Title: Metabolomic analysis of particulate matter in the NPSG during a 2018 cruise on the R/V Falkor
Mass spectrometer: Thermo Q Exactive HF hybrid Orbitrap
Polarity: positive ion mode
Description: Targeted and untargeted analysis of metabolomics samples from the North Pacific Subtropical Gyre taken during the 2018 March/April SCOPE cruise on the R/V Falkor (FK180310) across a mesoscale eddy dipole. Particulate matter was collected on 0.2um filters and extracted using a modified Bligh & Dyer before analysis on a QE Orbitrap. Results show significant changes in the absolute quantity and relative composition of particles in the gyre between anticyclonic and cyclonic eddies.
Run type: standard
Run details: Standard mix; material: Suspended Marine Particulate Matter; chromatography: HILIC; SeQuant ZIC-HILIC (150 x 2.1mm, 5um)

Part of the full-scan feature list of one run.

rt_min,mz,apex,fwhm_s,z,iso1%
2.15,265.155,9.8e4,8,-,-
2.15,168.102,9.8e4,135,-,-
2.15,191.107,9.7e4,83,-,-
2.15,199.108,9.7e4,9,-,-
2.15,417.270,9.4e4,4,-,-
2.15,177.091,9.1e4,260,-,-
2.15,173.117,8.8e4,129,-,-
2.15,275.149,7.8e4,175,-,-
2.15,266.160,7.8e4,170,-,-
2.15,216.123,7.5e4,27,-,-
2.15,285.133,7.4e4,136,-,-
2.15,221.117,7.3e4,234,-,-
2.15,142.123,6.8e4,77,-,-
2.15,224.128,6.8e4,29,-,-
2.15,390.248,6.8e4,54,-,-
2.15,396.223,6.6e4,28,-,-
2.15,237.112,6.3e4,41,-,-
2.15,288.144,5.9e4,7,-,-
2.15,394.207,5.3e4,12,-,-
2.15,138.103,5.1e4,15,-,-
2.16,202.180,2.3e5,5,-,-
2.16,157.086,2.3e5,382,-,-
2.16,264.144,2.3e5,14,-,-
2.16,181.086,2.2e5,142,-,-
2.16,225.112,2.1e5,378,-,-
2.16,167.070,2.1e5,140,-,-
2.16,185.117,2.1e5,132,-,-
2.16,213.112,2.0e5,392,-,-
2.16,239.128,2.0e5,433,-,-
2.16,187.096,1.9e5,39,-,-
2.16,207.065,1.8e5,4,-,-
2.16,209.117,1.8e5,387,-,-
2.16,151.075,1.7e5,53,-,-
2.16,273.133,1.4e5,12,-,-
2.16,245.138,1.4e5,20,-,-
2.16,198.149,1.3e5,5,-,-
2.16,340.196,1.3e5,7,-,-
2.16,199.133,1.3e5,51,-,-
2.16,229.107,1.2e5,52,-,-
2.16,354.212,1.1e5,7,-,-
2.16,147.080,1.1e5,59,-,-
2.16,280.175,9.9e4,397,-,-
2.16,196.097,9.8e4,31,-,-
2.16,306.155,9.5e4,39,-,-
2.16,299.149,9.5e4,133,-,-
2.16,207.102,9.4e4,130,-,-
2.16,210.112,9.3e4,87,-,-
2.16,259.117,9.0e4,123,-,-
2.16,242.139,8.9e4,68,-,-
2.16,234.077,8.7e4,134,-,-
2.16,300.191,8.5e4,12,-,-
2.16,246.134,8.4e4,118,-,-
2.16,292.139,8.2e4,207,-,-
2.16,376.270,8.0e4,5,-,-
2.16,193.086,8.0e4,14,-,-
2.16,287.149,7.8e4,210,-,-
2.16,203.091,7.7e4,141,-,-
2.16,318.155,7.7e4,175,-,-
2.16,286.128,7.6e4,8,-,-
2.16,398.239,7.2e4,9,-,-
2.16,226.144,7.1e4,19,-,-
2.16,96.089,7.1e4,225,-,-
2.16,198.112,7.0e4,29,-,-
2.16,338.181,6.7e4,13,-,-
2.16,200.128,6.6e4,55,-,-
2.16,197.081,6.4e4,16,-,-
2.16,244.118,6.3e4,21,-,-
2.16,228.159,6.2e4,20,-,-
2.16,317.159,5.3e4,9,-,-
2.16,138.066,5.2e4,9,-,-
2.18,185.081,2.6e5,18,-,-
2.18,155.070,2.3e5,448,-,-
2.18,247.166,1.9e5,7,-,-
2.18,154.086,1.3e5,480,-,-
2.18,169.133,1.1e5,135,-,-
2.18,232.118,9.0e4,85,-,-
2.18,145.086,6.1e4,18,-,-
2.18,289.164,6.0e4,14,-,-
2.18,259.154,5.5e4,15,-,-
2.19,315.300,8.2e4,42,-,-
2.19,188.092,7.7e4,21,-,-
2.19,226.107,7.1e4,34,-,-
2.21,214.107,5.5e4,23,-,-
2.24,153.102,5.3e4,12,-,-
2.25,212.128,1.4e5,32,-,-
2.25,202.107,8.2e4,137,-,-
2.27,228.123,1.1e5,44,-,-
2.27,219.174,7.3e4,50,-,-
2.27,99.092,5.8e4,18,-,-
2.27,217.154,4.6e4,5,-,-
2.29,182.118,1.3e5,32,-,-
2.29,125.045,9.4e4,37,-,-
2.29,220.118,8.5e4,50,-,-
2.29,297.188,7.6e4,7,-,-
2.29,240.113,7.4e4,12,-,-
2.29,142.086,6.5e4,49,-,-
2.29,418.171,5.6e4,11,-,-
2.30,111.067,1.1e5,487,-,-
2.30,124.038,6.0e4,21,-,-
2.30,126.103,5.7e4,18,-,-
2.30,180.044,4.4e4,17,-,-
2.32,151.096,2.0e5,20,-,-
2.32,313.000,1.0e5,20,-,-
2.32,140.004,9.9e4,25,-,-
2.32,172.116,8.6e4,251,-,-
2.32,199.042,8.2e4,24,-,-
2.32,155.982,7.3e4,20,-,-
2.32,128.082,6.8e4,37,-,-
2.32,158.015,6.4e4,15,-,-
2.32,401.144,6.4e4,9,-,-
2.32,269.011,6.2e4,18,-,-
2.32,318.166,6.2e4,16,-,-
2.32,135.066,6.1e4,24,-,-
2.32,300.102,5.2e4,13,-,-
2.32,159.113,5.2e4,11,-,-
2.32,360.238,4.5e4,10,-,-
2.33,300.092,2.2e5,20,-,-
2.33,236.092,1.5e5,15,-,-
2.33,357.098,1.3e5,37,-,-
2.33,116.118,1.3e5,63,-,-
2.33,225.207,1.2e5,41,-,-
2.33,168.123,9.7e4,18,-,-
2.33,239.021,9.7e4,18,-,-
2.33,197.008,9.5e4,25,-,-
2.33,126.041,7.4e4,27,-,-
2.33,218.102,6.0e4,31,-,-
2.33,126.077,5.6e4,27,-,-
2.33,548.077,5.6e4,15,-,-
2.33,138.066,5.3e4,5,-,-
2.33,221.153,5.1e4,6,-,-
2.35,204.087,1.0e5,18,-,-
2.35,142.054,6.9e4,31,-,-
2.35,73.532,5.9e4,48,-,-
2.36,171.065,2.3e5,39,-,-
2.36,143.067,7.9e4,43,-,-
2.36,102.022,7.6e4,44,-,-
2.36,101.026,6.1e4,22,-,-
2.36,309.041,5.8e4,12,-,-
2.36,205.143,5.5e4,17,-,-
2.36,324.077,5.3e4,30,-,-
2.36,137.132,5.1e4,7,-,-
2.36,158.081,5.0e4,12,-,-
2.36,168.044,4.6e4,8,-,-
2.36,112.040,4.2e4,7,-,-
2.38,285.029,1.7e5,55,-,-
2.38,115.123,6.4e4,45,-,-
2.38,193.050,5.5e4,6,-,-
2.38,434.238,5.5e4,5,-,-
2.38,147.092,4.9e4,8,-,-
2.38,71.050,4.4e4,4,-,-
2.39,396.037,6.4e4,41,-,-
2.41,120.972,7.0e4,24,-,-
2.42,234.098,6.0e4,24,-,-
2.42,100.040,5.6e4,34,-,-
2.42,297.049,4.6e4,14,-,-
2.44,162.984,5.7e4,17,-,-
2.44,153.102,4.6e4,7,-,-
2.44,275.091,4.3e4,4,-,-
2.44,186.944,3.9e4,6,-,-
2.45,286.070,1.5e5,28,-,-
2.45,103.087,5.5e4,28,-,-
2.45,186.076,5.3e4,19,-,-
2.45,205.122,4.8e4,11,-,-
2.45,126.091,4.3e4,10,-,-
2.47,228.232,4.8e4,15,-,-
2.47,316.212,4.3e4,5,-,-
2.50,368.012,7.9e4,24,-,-
2.50,90.055,5.7e4,40,-,-
2.50,329.158,4.3e4,8,-,-
2.51,243.097,1.6e5,26,-,-
2.51,306.093,1.3e5,25,-,-
2.51,305.059,7.2e4,21,-,-
2.51,244.118,5.5e4,30,-,-
2.51,289.164,4.7e4,25,-,-
2.51,198.149,4.7e4,18,-,-
2.51,265.143,4.1e4,9,-,-
2.53,81.034,8.0e4,26,-,-
2.53,232.191,5.2e4,19,-,-
2.54,154.123,4.9e4,25,-,-
2.54,235.133,4.7e4,17,-,-
2.56,288.067,5.6e4,22,-,-
2.56,121.966,5.5e4,18,-,-
2.56,140.107,4.4e4,15,-,-
2.57,101.108,5.1e4,37,-,-
2.57,137.132,4.6e4,9,-,-
2.59,362.181,4.7e4,16,-,-
2.60,136.087,5.4e4,14,-,-
2.64,79.022,9.4e4,27,-,-
2.64,454.265,5.3e4,15,-,-
2.64,286.165,4.5e4,12,-,-
2.65,97.040,9.5e4,29,-,-
2.65,96.045,6.2e4,32,-,-
2.65,271.190,4.9e4,28,-,-
2.65,114.055,4.2e4,7,-,-
2.67,234.185,5.3e4,7,-,-
2.67,161.132,5.0e4,26,-,-
2.67,99.092,5.0e4,20,-,-
2.67,360.238,5.0e4,16,-,-
2.67,162.984,4.7e4,16,-,-
2.68,117.055,9.8e4,26,-,-
2.68,243.207,5.8e4,47,-,-
2.68,267.122,4.9e4,10,-,-
2.68,183.113,4.9e4,21,-,-
2.70,177.040,1.2e5,46,-,-
2.70,168.096,9.6e4,23,-,-
2.70,224.128,5.4e4,17,-,-
2.70,221.153,5.2e4,11,-,-
2.70,216.123,4.5e4,7,-,-
2.70,85.029,4.0e4,10,-,-
2.71,354.212,4.8e4,9,-,-
2.74,167.093,2.5e5,29,-,-
2.74,265.079,9.5e4,26,-,-
2.74,205.035,7.3e4,46,-,-
2.74,140.079,4.7e4,12,-,-
2.76,199.180,5.8e4,51,-,-
2.76,148.087,5.7e4,18,-,-
2.76,244.191,5.3e4,7,-,-
2.76,126.091,5.2e4,13,-,-
2.76,187.144,5.2e4,27,-,-
2.76,140.004,5.0e4,13,-,-
2.76,290.269,4.8e4,15,-,-
2.76,343.174,4.5e4,8,-,-
2.76,259.154,3.8e4,7,-,-
2.79,131.075,9.7e4,22,-,-
2.80,102.055,5.6e4,4,-,-
2.80,101.079,5.1e4,18,-,-
2.80,136.087,4.7e4,6,-,-
2.80,184.097,4.5e4,13,-,-
2.85,264.180,6.1e4,28,-,-
2.86,404.228,4.8e4,6,-,-
2.88,329.158,5.5e4,17,-,-
2.88,120.972,5.2e4,16,-,-
2.88,163.133,5.2e4,10,-,-
2.88,314.185,5.2e4,30,-,-
2.89,235.098,6.1e4,17,-,-
2.89,454.264,6.0e4,6,-,-
2.89,237.112,5.8e4,13,-,-
2.92,157.170,6.6e4,55,-,-
2.92,198.149,5.1e4,17,-,-
2.92,225.123,4.6e4,13,-,-
2.92,218.102,4.4e4,7,-,-
2.94,438.270,7.5e4,222,-,-
2.94,278.211,5.7e4,45,-,-
2.95,244.191,6.8e4,91,-,-
2.95,279.158,6.4e4,46,-,-
2.97,340.107,8.1e4,63,-,-
2.97,152.057,7.7e4,27,-,-
2.97,340.196,7.6e4,39,-,-
2.97,290.269,7.6e4,24,-,-
2.97,101.108,6.2e4,11,-,-
2.97,318.166,6.0e4,14,-,-
2.97,138.066,5.8e4,29,-,-
2.97,161.132,5.6e4,17,-,-
2.97,105.045,5.0e4,9,-,-
2.98,147.978,9.3e4,23,-,-
2.98,102.034,7.6e4,67,-,-
2.98,122.105,6.7e4,6,-,-
2.98,335.189,5.9e4,39,-,-
2.98,330.191,5.6e4,24,-,-
2.98,329.196,5.6e4,19,-,-
2.98,434.275,5.1e4,11,-,-
3.00,190.053,2.0e5,29,-,-
3.00,149.013,6.6e4,16,-,-
3.01,322.186,2.5e5,423,-,-
3.01,504.709,1.4e5,13,-,-
3.01,446.865,1.3e5,23,-,-
3.01,210.899,1.1e5,19,-,-
3.01,545.817,1.1e5,18,-,-
3.01,357.190,8.1e4,75,-,-
3.01,187.004,7.7e4,43,-,-
3.01,178.123,7.7e4,221,-,-
3.01,173.117,6.7e4,54,-,-
3.01,424.254,6.7e4,49,-,-
3.01,159.117,5.9e4,33,-,-
3.01,340.348,5.9e4,29,-,-
3.01,162.984,5.7e4,23,-,-
3.01,272.149,5.5e4,24,-,-
3.03,123.964,2.4e5,23,-,-
3.03,354.940,2.0e5,30,-,-
3.03,130.967,1.8e5,24,-,-
3.03,533.800,1.7e5,20,-,-
3.03,502.711,1.7e5,13,-,-
3.03,283.819,1.4e5,15,-,-
3.03,196.885,1.3e5,17,-,-
3.03,500.713,7.0e4,8,-,-
3.03,271.116,6.9e4,39,-,-
3.03,285.818,6.5e4,6,-,-
3.03,227.091,6.0e4,13,-,-
3.04,315.180,8.8e4,424,-,-
3.06,165.008,1.8e5,24,-,-
3.06,506.707,6.9e4,10,-,-
3.06,224.128,6.4e4,7,-,-
3.06,466.265,5.4e4,12,-,-
3.07,328.842,2.1e5,15,-,-
3.07,458.882,1.7e5,24,-,-
3.07,312.909,1.2e5,32,-,-
3.09,145.979,2.1e5,24,-,-
3.09,547.815,1.5e5,17,-,-
3.09,323.851,1.4e5,15,-,-
3.09,417.774,1.4e5,13,-,-
3.09,236.910,1.3e5,19,-,-
3.09,531.801,1.1e5,23,-,-
3.09,356.938,1.0e5,32,-,-
3.09,212.897,9.7e4,19,-,-
3.09,132.965,8.3e4,27,-,-
3.09,182.118,5.3e4,5,-,-
3.10,636.747,6.7e4,12,-,-
3.10,404.228,6.3e4,16,-,-
3.10,271.190,5.4e4,13,-,-
3.10,103.087,5.0e4,5,-,-
3.10,153.077,5.0e4,10,-,-
3.10,102.022,4.8e4,12,-,-
3.12,281.821,8.8e4,15,-,-
3.12,167.006,8.6e4,22,-,-
3.12,120.972,5.6e4,6,-,-
3.13,234.912,1.5e5,20,-,-
3.13,253.106,8.9e4,44,-,-
3.13,329.158,6.5e4,20,-,-
3.13,148.087,5.1e4,8,-,-
3.15,378.212,2.1e5,377,-,-
3.15,456.884,1.8e5,23,-,-
3.15,348.202,1.8e5,417,-,-
3.15,258.134,1.1e5,421,-,-
3.15,535.798,7.7e4,17,-,-
3.15,396.036,7.4e4,5,-,-
3.15,73.532,6.3e4,13,-,-
3.15,175.112,6.2e4,25,-,-
3.15,154.123,5.1e4,9,-,-
3.15,339.180,5.0e4,4,-,-
3.16,203.139,1.6e5,36,-,-
3.16,151.098,6.0e4,22,-,-
3.16,101.079,5.7e4,4,-,-
3.16,183.113,5.2e4,4,-,-
3.16,450.269,4.9e4,8,-,-
3.21,115.039,5.8e4,15,-,-
3.21,422.274,4.9e4,13,-,-
3.23,102.034,6.8e4,7,-,-
3.23,373.962,6.1e4,6,-,-
3.24,147.084,1.3e5,25,-,-
3.24,331.175,8.0e4,104,-,-
3.24,264.181,7.7e4,25,-,-
3.24,163.133,6.0e4,6,-,-
3.26,266.160,8.4e4,308,-,-
3.26,178.072,8.2e4,16,-,-
3.26,318.155,7.7e4,11,-,-
3.27,158.045,8.6e4,25,-,-
3.27,143.107,5.6e4,15,-,-
3.27,135.067,5.4e4,14,-,-
3.29,225.123,5.9e4,13,-,-
3.29,161.132,5.5e4,7,-,-
3.29,148.087,5.2e4,8,-,-
3.29,199.041,4.9e4,7,-,-
3.30,71.050,8.5e4,80,-,-
3.30,304.212,6.5e4,73,-,-
3.30,101.079,4.3e4,4,-,-
3.32,265.143,6.1e4,20,-,-
3.32,162.984,5.5e4,4,-,-
3.32,343.174,5.0e4,8,-,-
3.33,142.123,8.4e4,26,-,-
3.33,316.212,6.0e4,14,-,-
3.33,198.149,5.8e4,16,-,-
3.33,103.087,5.4e4,15,-,-
3.35,96.056,5.3e4,6,-,-
3.36,150.055,1.1e5,18,-,-
3.36,253.128,7.8e4,14,-,-
3.36,136.076,6.7e4,20,-,-
3.36,294.951,6.2e4,93,-,-
3.36,105.045,5.2e4,6,-,-
3.38,188.128,1.7e5,499,-,-
3.38,223.060,1.5e5,29,-,-
3.38,406.243,1.1e5,257,-,-
3.38,84.045,9.4e4,108,-,-
3.38,142.086,6.9e4,69,-,-
3.38,196.097,6.4e4,14,-,-
3.38,122.105,5.4e4,10,-,-
3.38,226.107,5.3e4,8,-,-
3.39,317.159,6.2e4,11,-,-
3.41,212.074,7.1e4,7,-,-
3.41,102.128,7.0e4,27,-,-
3.41,107.049,6.4e4,20,-,-
3.41,281.175,5.4e4,4,-,-
3.42,360.238,6.5e4,38,-,-
3.42,125.090,5.2e4,7,-,-
3.44,273.094,9.0e4,48,-,-
3.44,218.102,6.1e4,25,-,-
3.44,154.123,6.1e4,41,-,-
3.44,381.230,5.9e4,8,-,-
3.45,84.064,9.1e4,328,-,-
3.45,93.045,7.7e4,26,-,-
3.45,404.228,6.4e4,10,-,-
3.45,448.254,6.2e4,11,-,-
3.47,289.164,6.6e4,23,-,-
3.47,140.079,5.6e4,10,-,-
3.47,126.103,5.0e4,9,-,-
3.47,281.138,4.9e4,7,-,-
3.47,324.077,4.7e4,10,-,-
3.48,279.159,7.7e4,22,-,-
3.48,221.064,6.4e4,8,-,-
3.48,83.086,5.4e4,15,-,-
3.50,376.196,7.3e4,25,-,-
